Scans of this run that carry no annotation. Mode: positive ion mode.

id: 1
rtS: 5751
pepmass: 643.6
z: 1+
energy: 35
mz_values: [335.4, 336.5, 625.2, 576.3, 567.1, 265.1, 583.5, 308.3, 337.5, 607.6, 251.2, 582.3, 510.0, 479.6, 520.7, 446.2, 643.7, 610.9]
intensity_values: [100, 24, 9, 7, 5, 5, 4, 4, 4, 4, 3, 3, 3, 3, 3, 2, 2, 2]

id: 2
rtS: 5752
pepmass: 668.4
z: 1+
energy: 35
mz_values: [387.2, 650.2, 649.4, 633.1, 651.1, 247.2, 467.9, 355.2, 403.7, 261.4, 604.4, 505.3, 619.5, 311.4, 636.8, 336.4, 469.5, 255.5, 640.1, 539.7, 363.5, 601.6, 623.4, 337.5, 401.3, 616.0, 417.5, 509.5, 434.1, 582.3, 288.2, 390.3, 489.8, 279.3, 287.1, 333.0]
intensity_values: [100, 52, 33, 16, 13, 12, 11, 10, 9, 8, 8, 8, 7, 7, 6, 6, 5, 5, 5, 5, 5, 5, 5, 5, 5, 4, 4, 4, 4, 4, 4, 4, 4, 4, 4, 4]

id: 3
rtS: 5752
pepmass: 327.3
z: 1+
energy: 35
mz_values: [310.2, 282.2, 250.2, 292.3, 214.1, 297.0, 228.2, 129.9, 128.9, 213.2, 109.0, 227.1, 279.2]
intensity_values: [100, 10, 6, 6, 6, 4, 4, 3, 3, 3, 3, 2, 2]

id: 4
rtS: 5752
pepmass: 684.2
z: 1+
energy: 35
mz_values: [430.1, 429.0, 341.0, 342.1, 325.0, 356.2, 667.3, 355.0, 220.9, 625.5, 281.1, 626.5, 358.9, 282.1, 642.3, 666.6, 635.6, 428.4, 373.7, 267.4, 654.0, 326.0, 445.0, 416.5, 265.0, 518.7, 403.3, 283.8, 417.5, 482.3, 603.4, 640.8, 448.2, 404.4, 298.7, 343.6]
intensity_values: [100, 85, 64, 33, 17, 15, 15, 14, 14, 12, 12, 9, 9, 9, 6, 5, 5, 5, 4, 4, 4, 4, 4, 3, 3, 3, 3, 3, 3, 3, 3, 3, 2, 2, 2, 2]

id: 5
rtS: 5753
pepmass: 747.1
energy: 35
mz_values: [729.3, 728.2, 746.8, 385.3, 393.5, 640.2, 529.8, 710.2, 265.1, 583.3, 716.3, 315.5, 660.5, 628.6, 645.4, 547.2, 521.4, 495.5, 527.3, 578.1, 351.1, 595.7, 711.4, 256.9, 697.6, 730.2, 689.4, 407.5, 491.5, 297.2, 455.5, 353.0, 654.4, 358.3, 709.3, 503.1]
intensity_values: [100, 81, 46, 35, 35, 30, 29, 28, 26, 25, 25, 22, 21, 21, 21, 20, 20, 18, 18, 16, 15, 14, 14, 14, 13, 12, 12, 12, 12, 11, 11, 10, 10, 10, 9, 9]

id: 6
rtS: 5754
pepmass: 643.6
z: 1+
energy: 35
mz_values: [335.4, 336.3, 625.5, 597.3, 624.5, 568.9, 337.7, 643.5, 250.9, 325.5, 513.3, 596.6, 559.1, 356.0, 224.1, 566.8]
intensity_values: [100, 28, 11, 4, 4, 4, 3, 3, 3, 3, 2, 2, 2, 2, 2, 2]

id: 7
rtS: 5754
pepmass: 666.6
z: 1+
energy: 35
mz_values: [649.4, 287.1, 553.5, 507.3, 429.1, 636.3, 529.1, 535.1, 309.2, 411.5, 521.2, 406.6, 640.7, 607.4, 373.2, 389.1, 567.4, 239.2, 337.6, 417.2, 319.1, 351.1, 546.7, 495.3, 219.1, 600.7, 279.5, 435.4, 393.3, 588.5, 267.1, 313.6, 499.2, 621.5, 230.9, 265.5]
intensity_values: [100, 66, 18, 16, 15, 15, 13, 12, 11, 11, 11, 10, 10, 10, 10, 10, 9, 9, 8, 8, 8, 8, 8, 8, 7, 7, 7, 7, 7, 6, 6, 6, 6, 6, 6, 6]

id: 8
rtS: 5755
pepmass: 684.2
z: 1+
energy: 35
mz_values: [429.0, 341.0, 355.2, 625.5, 665.7, 358.8, 325.1, 267.0, 281.0, 666.6, 567.3, 251.0, 207.0, 623.5, 510.4, 638.0, 648.5]
intensity_values: [100, 65, 25, 13, 10, 8, 6, 6, 5, 4, 3, 3, 3, 2, 2, 2, 2]

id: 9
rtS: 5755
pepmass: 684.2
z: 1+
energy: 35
mz_values: [429.1, 430.0, 341.1, 342.0, 355.1, 625.5, 355.9, 267.0, 667.0, 281.0, 626.4, 326.3, 325.1, 358.8, 635.1, 251.1, 513.3, 644.0, 639.2, 373.5, 642.8, 396.3, 493.1, 359.7, 521.7, 637.8, 667.9, 653.0, 536.2, 589.7, 379.3, 294.7, 648.8]
intensity_values: [100, 73, 49, 31, 26, 21, 14, 12, 10, 10, 9, 9, 8, 6, 6, 6, 5, 5, 4, 4, 4, 4, 3, 3, 3, 3, 3, 3, 3, 2, 2, 2, 2]

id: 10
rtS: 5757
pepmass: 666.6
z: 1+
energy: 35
mz_values: [649.4, 287.1, 646.9, 600.7, 621.2, 311.4, 535.2, 340.9, 609.3, 629.1, 429.1, 650.4, 310.4, 509.1, 445.0, 504.9, 210.9, 189.0, 433.1, 563.5, 309.5, 247.2, 361.5, 370.8, 411.6, 615.6, 483.2, 351.2, 254.1, 349.1, 212.7, 632.4, 382.0, 608.2, 373.4, 316.2]
intensity_values: [100, 58, 34, 29, 25, 23, 20, 18, 17, 17, 16, 15, 14, 14, 13, 13, 12, 12, 12, 11, 11, 11, 11, 11, 10, 10, 10, 10, 9, 9, 9, 9, 8, 8, 8, 8]

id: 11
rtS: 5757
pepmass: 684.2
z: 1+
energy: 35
mz_values: [429.1, 341.1, 355.1, 625.4, 325.1, 665.4, 266.9, 358.6, 281.1, 647.6, 666.6, 477.2, 221.1, 387.4]
intensity_values: [100, 75, 18, 10, 8, 8, 7, 5, 5, 4, 3, 3, 2, 2]

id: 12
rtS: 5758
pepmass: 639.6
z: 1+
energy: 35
mz_values: [622.3, 333.3, 335.5, 623.2, 390.1, 408.1, 389.2, 612.6, 611.5, 621.4, 372.3, 370.4, 407.1, 371.4, 514.6, 617.5, 457.3, 374.5, 369.6, 387.2, 423.3, 573.0, 390.9, 229.2, 604.4, 186.8, 333.9, 471.0, 221.3, 591.2, 555.3, 559.6, 519.5, 379.4, 328.1, 227.4]
intensity_values: [100, 84, 62, 58, 52, 33, 32, 25, 22, 20, 18, 18, 18, 14, 13, 12, 10, 10, 9, 9, 9, 9, 9, 8, 8, 8, 7, 7, 6, 6, 6, 5, 5, 5, 5, 5]

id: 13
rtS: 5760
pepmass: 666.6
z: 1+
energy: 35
mz_values: [287.1, 649.4, 535.1, 607.4, 618.2, 633.0, 406.9, 325.0, 650.1, 631.5, 429.2, 499.6, 439.3, 304.5, 408.0, 303.2, 621.7, 301.9, 539.6, 430.2, 573.3, 265.3, 273.1, 440.3, 399.2, 551.4, 618.8, 486.3, 434.5, 409.5, 591.3, 309.3, 483.6, 605.3, 578.6, 474.9]
intensity_values: [100, 89, 55, 23, 21, 19, 18, 15, 14, 14, 14, 13, 12, 11, 11, 11, 10, 10, 9, 9, 9, 9, 9, 9, 9, 9, 9, 8, 8, 8, 8, 8, 8, 7, 7, 7]

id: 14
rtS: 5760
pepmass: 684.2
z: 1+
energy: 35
mz_values: [429.1, 341.1, 355.1, 325.1, 358.7, 665.5, 625.5, 445.1, 267.0, 642.5, 206.8]
intensity_values: [100, 48, 19, 9, 7, 6, 6, 4, 3, 3, 2]

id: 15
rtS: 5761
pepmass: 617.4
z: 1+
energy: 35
mz_values: [599.4, 309.5, 335.4, 282.5, 310.5, 562.8, 570.9, 308.3, 223.1, 281.3, 275.3, 535.3, 413.2, 336.3, 339.1, 402.8, 443.0, 453.8, 380.9, 501.2, 582.0, 558.9, 598.6, 405.4, 563.7, 602.3, 291.3, 285.4, 364.8, 325.3, 353.4, 207.2, 198.8, 307.1, 387.2, 543.2]
intensity_values: [100, 48, 37, 16, 14, 13, 12, 11, 10, 10, 9, 9, 9, 8, 8, 8, 7, 6, 6, 6, 6, 6, 6, 6, 6, 5, 5, 5, 5, 5, 5, 5, 5, 5, 5, 4]

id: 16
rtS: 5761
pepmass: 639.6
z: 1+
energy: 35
mz_values: [333.5, 622.5, 621.7, 335.4, 407.7, 389.3, 390.3, 611.4, 406.9, 387.6, 215.0, 594.8, 371.2, 623.3, 334.6, 594.1, 591.4, 405.8, 370.6, 616.6, 369.3, 388.5, 580.1, 582.4, 372.3, 359.0, 191.1, 514.3, 312.6, 399.5, 218.9, 189.3, 612.7, 216.1, 566.3, 239.2]
intensity_values: [100, 47, 38, 35, 29, 28, 27, 23, 21, 21, 13, 12, 12, 12, 12, 11, 10, 10, 9, 9, 8, 8, 8, 8, 7, 7, 7, 6, 6, 6, 6, 6, 6, 5, 5, 5]

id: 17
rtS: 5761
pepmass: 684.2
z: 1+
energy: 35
mz_values: [429.0, 430.1, 341.0, 342.0, 625.3, 355.1, 666.6, 356.2, 325.1, 358.7, 667.5, 267.0, 326.0, 373.2, 643.1, 207.1, 565.1, 329.0, 294.9, 437.2, 519.0, 542.5, 649.6, 282.0, 268.9, 281.1, 635.4, 614.9, 644.1, 512.0, 307.9, 580.3, 220.9, 572.3, 613.3, 626.8]
intensity_values: [100, 91, 77, 48, 25, 20, 18, 13, 10, 9, 9, 8, 7, 6, 6, 6, 5, 5, 4, 4, 4, 4, 3, 3, 3, 3, 3, 3, 3, 3, 2, 2, 2, 2, 2, 2]

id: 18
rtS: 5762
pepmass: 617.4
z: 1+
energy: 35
mz_values: [599.4, 335.4, 309.4, 571.2, 581.3, 411.1, 325.4, 431.1, 353.3, 327.2, 419.4, 311.4, 319.4, 223.3, 587.7, 514.1, 601.2, 557.4, 600.2, 291.2, 288.4, 357.3, 375.4, 559.5, 235.2, 220.3, 308.4, 271.5, 575.6, 336.0, 441.5, 573.3, 209.1, 315.5, 544.4, 338.9]
intensity_values: [100, 32, 27, 16, 15, 11, 10, 10, 10, 10, 9, 8, 8, 8, 7, 7, 6, 6, 5, 5, 5, 5, 5, 5, 5, 5, 5, 5, 5, 5, 4, 4, 4, 4, 4, 4]

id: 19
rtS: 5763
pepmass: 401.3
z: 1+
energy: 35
mz_values: [383.2, 151.0, 144.9, 127.0, 257.3, 239.0, 133.0, 373.3, 334.9, 368.1, 386.1, 352.3, 364.9, 153.0, 193.0, 313.2, 341.3, 401.2, 240.2, 370.2, 385.5, 275.7, 298.8, 183.3, 374.8, 384.8, 365.5, 259.3, 122.9, 273.1, 165.1, 325.2, 293.2, 237.3, 150.2, 317.1]
intensity_values: [100, 63, 45, 34, 30, 24, 19, 15, 13, 9, 9, 8, 8, 7, 7, 7, 6, 6, 6, 5, 5, 5, 5, 5, 5, 5, 4, 4, 4, 4, 4, 4, 4, 4, 4, 4]

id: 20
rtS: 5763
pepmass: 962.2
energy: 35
mz_values: [797.7, 943.8, 781.5, 797.1, 711.2, 545.5, 660.4, 796.5, 944.5, 513.4, 529.5, 941.9, 926.3, 669.7, 907.6, 635.2, 568.1, 521.4, 326.1, 895.5, 631.4, 699.5, 901.2, 889.7, 517.6, 825.3, 474.4, 689.4, 678.4, 579.2, 780.5]
intensity_values: [100, 89, 89, 65, 49, 48, 47, 42, 41, 41, 29, 29, 27, 27, 27, 25, 25, 23, 23, 21, 21, 20, 20, 20, 20, 19, 15, 14, 12, 11, 8]

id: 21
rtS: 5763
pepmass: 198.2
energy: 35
mz_values: [96.9, 82.9, 107.0, 121.0, 68.9, 94.9, 80.9, 111.0, 93.0, 180.0, 99.9, 113.9, 124.9, 85.8, 128.1, 71.9, 66.8, 181.0, 78.8, 85.0, 163.1, 70.9, 156.1, 109.0, 135.0, 138.5, 123.9, 151.7, 90.9, 154.1, 139.2, 170.0, 109.9, 142.0, 106.3, 98.0]
intensity_values: [100, 97, 53, 47, 46, 41, 38, 37, 36, 31, 27, 26, 22, 19, 18, 17, 16, 15, 15, 14, 11, 11, 11, 10, 10, 10, 8, 7, 7, 6, 6, 6, 5, 5, 4, 3]

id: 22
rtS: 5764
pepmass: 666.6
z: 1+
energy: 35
mz_values: [387.2, 650.4, 632.3, 619.5, 536.1, 605.4, 633.3, 287.1, 651.5, 579.2, 362.1, 535.3, 580.4, 596.4, 415.5, 636.8, 287.9, 417.3, 349.5, 201.2, 481.7, 313.1, 510.6, 623.9, 416.5, 622.3, 577.6, 393.1, 340.0, 610.8, 431.2, 563.3, 608.5, 352.9, 408.7, 369.3]
intensity_values: [100, 48, 14, 11, 10, 10, 9, 8, 8, 7, 7, 7, 6, 6, 6, 6, 6, 5, 5, 5, 5, 4, 4, 4, 4, 3, 3, 3, 3, 3, 3, 3, 3, 3, 3, 3]

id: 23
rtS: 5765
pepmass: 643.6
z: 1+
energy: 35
mz_values: [336.5, 335.3, 626.3, 337.3, 627.5, 600.3, 569.5, 456.9, 629.0, 609.3, 595.5, 598.4, 308.3, 363.2, 309.5, 613.5, 283.2, 444.6, 477.1, 547.6, 373.1, 523.2, 472.5, 340.9, 488.3, 321.1, 470.1, 434.8, 347.0, 209.2, 402.3, 266.9, 514.4, 441.1, 299.1, 279.3]
intensity_values: [100, 82, 35, 20, 18, 17, 15, 14, 13, 13, 12, 12, 10, 9, 8, 6, 6, 6, 6, 6, 6, 5, 5, 5, 5, 5, 5, 4, 4, 4, 4, 4, 4, 4, 4, 3]

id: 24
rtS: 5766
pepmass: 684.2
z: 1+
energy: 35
mz_values: [431.0, 430.1, 429.0, 343.1, 355.1, 341.0, 342.1, 356.0, 357.1, 667.7, 445.1, 643.6, 668.5, 626.8, 489.8, 221.1, 325.0, 649.6, 337.4, 280.9, 627.6, 267.0, 419.3, 625.5, 446.9, 223.1, 359.7, 653.0, 633.5, 358.8, 349.4, 639.4, 584.3, 283.1, 626.1, 523.3]
intensity_values: [100, 97, 80, 55, 37, 29, 28, 20, 20, 17, 16, 15, 15, 14, 12, 12, 10, 10, 9, 8, 8, 8, 7, 7, 7, 7, 7, 6, 6, 6, 6, 6, 6, 5, 5, 5]

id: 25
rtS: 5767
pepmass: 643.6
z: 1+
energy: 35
mz_values: [336.3, 335.4, 337.6, 626.7, 595.1, 393.4, 586.5, 470.8, 556.2, 519.0, 225.1, 308.4, 523.2, 609.4, 627.3, 613.3, 372.8, 584.4, 309.4, 597.2, 398.2, 237.2, 363.4, 506.3, 345.2, 380.3, 608.4, 382.4, 407.3, 403.4, 373.5, 427.3, 564.3, 370.7, 542.5, 568.4]
intensity_values: [100, 75, 27, 22, 20, 17, 15, 14, 13, 12, 9, 8, 8, 8, 7, 7, 7, 7, 6, 6, 6, 5, 5, 5, 5, 5, 5, 5, 4, 4, 4, 4, 4, 4, 4, 4]

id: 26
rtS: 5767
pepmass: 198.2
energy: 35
mz_values: [82.9, 97.0, 121.0, 106.9, 111.0, 80.8, 68.9, 99.8, 94.9, 92.8, 128.1, 114.0, 86.0, 66.9, 78.9, 180.1, 125.0, 109.1, 134.9, 110.2, 71.8, 163.1, 181.0, 138.9, 70.8, 96.3, 156.0, 124.1, 141.9, 122.9, 85.1, 138.0, 170.1, 57.9, 84.1]
intensity_values: [100, 68, 52, 45, 42, 41, 40, 37, 34, 33, 25, 21, 21, 19, 17, 16, 15, 13, 13, 12, 12, 12, 11, 10, 9, 9, 9, 7, 7, 7, 6, 5, 4, 4, 3]

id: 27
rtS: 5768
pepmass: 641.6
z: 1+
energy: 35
mz_values: [335.4, 333.4, 622.8, 308.5, 391.3, 389.2, 623.5, 588.7, 334.5, 501.1, 581.5, 624.4, 249.9, 450.8, 339.3, 198.9, 433.1, 600.0, 565.2, 394.5, 493.2, 365.2, 585.3, 602.9, 469.3, 393.1, 408.5, 525.7, 369.5, 351.5, 371.9, 539.2, 534.4, 215.2, 641.2, 283.2]
intensity_values: [100, 54, 43, 40, 32, 31, 31, 20, 18, 14, 13, 13, 12, 10, 10, 10, 9, 9, 9, 9, 8, 8, 8, 8, 8, 7, 7, 7, 6, 6, 6, 6, 6, 6, 5, 5]

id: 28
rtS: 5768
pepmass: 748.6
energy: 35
mz_values: [730.4, 699.7, 717.5, 688.4, 664.5, 731.2, 545.3, 643.2, 623.4, 713.4, 388.4, 580.9, 702.0, 600.3, 504.8, 653.9, 642.1, 319.5, 553.1, 347.4, 353.2, 391.4, 711.4, 463.7, 354.9, 520.4, 614.3, 383.3, 466.6, 493.3, 674.4, 479.3, 459.2, 470.9, 575.1, 281.2]
intensity_values: [100, 27, 23, 23, 22, 20, 17, 14, 14, 13, 12, 12, 11, 10, 10, 9, 7, 7, 7, 6, 6, 6, 6, 5, 5, 5, 5, 5, 5, 5, 5, 5, 4, 4, 4, 4]

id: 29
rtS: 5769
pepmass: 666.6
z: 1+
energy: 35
mz_values: [648.3, 535.1, 474.3, 379.4, 287.0, 335.9, 398.5, 328.3, 554.4, 610.0, 635.4, 373.2, 407.1, 404.1, 649.9, 517.1, 617.3, 625.6, 559.2, 476.6, 489.1, 492.4, 413.2, 607.5, 306.2, 515.1, 414.9, 399.5, 447.2, 536.7, 316.4, 264.9, 477.6, 549.4, 263.1, 267.5]
intensity_values: [100, 75, 74, 70, 65, 64, 51, 47, 44, 41, 39, 38, 37, 34, 34, 34, 33, 31, 30, 28, 28, 26, 25, 24, 24, 23, 23, 23, 23, 23, 22, 21, 21, 21, 21, 21]

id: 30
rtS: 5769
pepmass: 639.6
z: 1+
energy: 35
mz_values: [621.4, 389.2, 406.8, 369.2, 387.3, 611.5, 371.1, 620.8, 603.1, 343.1, 622.3, 590.7, 593.3, 205.0, 341.5, 373.1, 404.9, 335.6, 188.9, 583.9, 469.2, 201.2, 216.7, 604.7, 537.0, 280.8, 390.1, 495.2, 331.2, 459.4, 271.0, 289.9, 433.3, 408.4, 563.1, 333.5]
intensity_values: [100, 100, 69, 29, 28, 28, 22, 22, 17, 13, 11, 10, 10, 8, 8, 8, 8, 7, 7, 7, 6, 6, 5, 5, 5, 5, 5, 5, 5, 4, 4, 4, 4, 4, 4, 4]

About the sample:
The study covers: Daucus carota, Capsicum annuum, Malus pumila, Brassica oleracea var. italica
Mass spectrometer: LTQ-FT (Thermo Fisher Scientific)
Run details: tissue: fruit; organism: Capsicum annuum; isolate: KDRI2022_SE62_KP009
Project: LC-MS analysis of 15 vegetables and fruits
